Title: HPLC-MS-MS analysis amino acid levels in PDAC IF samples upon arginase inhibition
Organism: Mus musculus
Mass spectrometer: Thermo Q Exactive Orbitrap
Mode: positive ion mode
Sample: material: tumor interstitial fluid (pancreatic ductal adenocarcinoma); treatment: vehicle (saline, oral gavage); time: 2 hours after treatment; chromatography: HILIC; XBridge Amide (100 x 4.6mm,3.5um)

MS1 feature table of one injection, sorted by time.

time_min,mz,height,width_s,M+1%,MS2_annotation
12.00,115.086,1.4e6,46,-,
12.00,140.103,9.7e5,21,-,
12.02,75.076,4.5e6,19,-,
12.02,140.102,1.1e6,19,-,
12.07,147.112,2.1e7,9,-,
12.07,137.103,1.1e6,9,-,
12.09,121.081,1.5e6,21,-,
12.12,357.249,1.0e6,22,-,
12.19,185.127,3.9e7,34,-,
12.19,147.113,3.0e7,27,7,
12.19,189.159,1.2e7,28,9,
12.19,132.102,3.7e6,224,-,C6H14NO2+
12.19,114.066,2.8e6,109,-,
12.19,184.124,1.7e6,32,-,
12.19,137.103,1.7e6,27,7,
12.22,155.127,1.2e7,34,-,
12.22,130.086,8.6e6,34,5,C6H12NO2+
12.24,83.060,4.4e6,16,-,
12.29,161.128,5.0e6,30,7,
12.29,75.076,3.2e6,19,-,
12.36,118.086,1.8e6,91,-,C5H12NO2+
12.69,90.055,1.6e6,14,-,
13.28,83.060,4.8e6,9,-,
13.38,83.060,5.2e6,12,-,
13.46,81.045,1.2e6,123,-,
13.46,74.060,1.2e6,174,-,
13.61,79.990,8.8e5,72,-,
13.66,83.060,4.8e6,8,-,
13.71,118.086,1.5e6,8,-,C5H12NO2+
13.81,83.060,4.9e6,8,-,
13.86,83.060,5.1e6,24,-,
13.91,181.028,3.5e6,40,-,
13.94,146.165,5.9e6,154,-,spermidine; C7H19N3 [M+H]+
14.02,114.066,1.6e6,6,-,
14.04,74.060,1.1e6,6,-,
14.04,81.045,1.1e6,6,-,
14.17,118.086,1.5e6,8,-,C5H12NO2+
14.17,60.045,1.3e6,251,-,
14.17,79.990,1.0e6,49,-,
14.27,118.086,1.5e6,15,-,C5H12NO2+
14.50,83.060,6.2e6,8,-,
14.55,60.045,1.5e6,23,-,
14.75,83.060,5.7e6,8,-,
14.85,83.060,6.6e6,9,-,
14.96,60.045,1.6e6,24,-,
